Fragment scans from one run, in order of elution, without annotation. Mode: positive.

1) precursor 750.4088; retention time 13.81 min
mass	rel. int.
176.1174	4
219.0945	10
255.1113	3
317.0470	3
331.1437	4
332.1731	3
333.0727	6
387.2108	5
471.1476	12
487.1825	3
488.1908	4
653.3138	5
677.3141	6
693.3525	20
694.3583	6
695.3466	6
709.3072	5
709.3811	100
710.3883	35
711.3765	37
712.3840	17
713.4009	3

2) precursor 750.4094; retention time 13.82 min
mass	rel. int.
175.1056	4
191.1441	4
203.0611	5
269.0975	5
280.1094	4
314.1584	5
319.0457	4
331.1450	4
351.0900	5
387.2122	5
471.1538	6
487.1938	7
653.3282	4
693.3530	24
694.3636	5
695.3565	11
696.3892	5
709.3793	100
710.3927	34
711.3818	46
712.3839	21
748.5484	4

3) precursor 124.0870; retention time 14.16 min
mass	rel. int.
83.0593	2
107.0494	2
110.9446	1
124.0883	100

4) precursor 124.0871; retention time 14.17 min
mass	rel. int.
122.9734	2
123.0917	12
123.9646	13
124.0366	10
124.0872	100

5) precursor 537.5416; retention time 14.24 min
mass	rel. int.
239.2366	3
281.2947	23
282.2824	100
283.2852	16
297.8336	8
299.3079	12
300.3146	5
537.5364	59

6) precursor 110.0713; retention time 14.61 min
mass	rel. int.
80.9395	5
88.0025	8
110.0731	100

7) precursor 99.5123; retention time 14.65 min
mass	rel. int.
78.9975	7
83.9957	10
88.0054	33
97.0111	100
98.0075	25

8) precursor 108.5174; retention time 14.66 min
mass	rel. int.
85.0509	9
87.9981	10
91.9419	5
97.0113	14
98.0143	100
98.9471	7

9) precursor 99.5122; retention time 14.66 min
mass	rel. int.
74.9404	4
88.0037	74
89.9499	3
97.0093	100
98.0049	43

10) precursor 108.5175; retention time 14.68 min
mass	rel. int.
87.0033	20
89.9509	8
92.9503	12
95.0312	18
96.0080	46
97.0099	30
97.9847	25
98.0146	100
99.0124	18
105.0030	14

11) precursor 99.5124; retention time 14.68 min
mass	rel. int.
78.9966	13
85.9417	8
87.0055	18
88.0039	66
88.1043	6
88.9997	9
96.0087	7
97.0095	100
98.0072	13

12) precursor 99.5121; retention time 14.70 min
mass	rel. int.
79.0008	12
79.0159	7
87.0035	40
88.0037	52
88.0244	4
89.0016	3
92.9457	4
96.0055	24
97.0087	100
98.0077	23

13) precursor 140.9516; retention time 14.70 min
mass	rel. int.
77.9791	7
92.9471	5
99.9473	6
100.9410	10
102.9363	7
109.9457	7
113.0455	8
113.9644	12
116.9687	6
116.9847	16
117.9346	11
118.0344	11
126.9769	5
127.9362	13
128.9497	8
130.9704	10
131.9733	12
132.0002	5
136.9427	9
140.9510	100

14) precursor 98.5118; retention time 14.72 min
mass	rel. int.
77.9964	16
78.9968	8
81.9031	3
86.0047	31
86.9285	7
87.0037	100
87.0282	8
88.0034	19
88.0216	5
89.0037	6
90.9411	8
95.0115	12
96.0089	99
97.0107	27

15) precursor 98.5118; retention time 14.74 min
mass	rel. int.
78.0022	7
84.0000	6
86.0054	4
87.0044	100
88.0048	11
94.9754	4
96.0099	55
97.0069	6

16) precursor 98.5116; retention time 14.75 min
mass	rel. int.
77.9992	7
79.0174	4
86.0051	7
87.0029	100
88.0027	13
95.0108	4
96.0090	23

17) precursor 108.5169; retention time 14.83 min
mass	rel. int.
76.9972	10
77.9972	19
86.0070	21
87.0040	100
90.9034	7
90.9482	11
95.0111	11
96.0087	51
97.0304	24
106.0331	3

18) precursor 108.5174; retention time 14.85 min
mass	rel. int.
77.9988	14
85.0521	4
86.0081	10
87.0033	100
88.0032	5
92.0006	3
95.0060	11
96.0099	36
97.0292	14
98.9072	3
99.0128	4
99.9474	8
106.0331	6

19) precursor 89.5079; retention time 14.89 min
mass	rel. int.
77.9987	13
86.0058	4
87.0039	100

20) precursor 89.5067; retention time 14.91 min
mass	rel. int.
77.9982	5
86.0048	7
87.0037	100

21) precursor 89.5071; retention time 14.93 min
mass	rel. int.
77.9988	10
86.0069	8
87.0038	100

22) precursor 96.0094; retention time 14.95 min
mass	rel. int.
77.9984	17
86.0064	9
87.0042	100
96.0106	17

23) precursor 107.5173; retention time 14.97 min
mass	rel. int.
77.0049	13
77.9967	10
81.9391	3
82.9395	5
85.0117	4
86.0063	28
87.0041	100
87.1002	5
90.9485	10
95.0130	4
96.0093	36
97.0111	7
97.9545	5
98.1017	4
99.9306	4
99.9476	15
99.9972	6
100.9445	5

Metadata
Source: Citrus medica
Acquired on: maXis 4G
Run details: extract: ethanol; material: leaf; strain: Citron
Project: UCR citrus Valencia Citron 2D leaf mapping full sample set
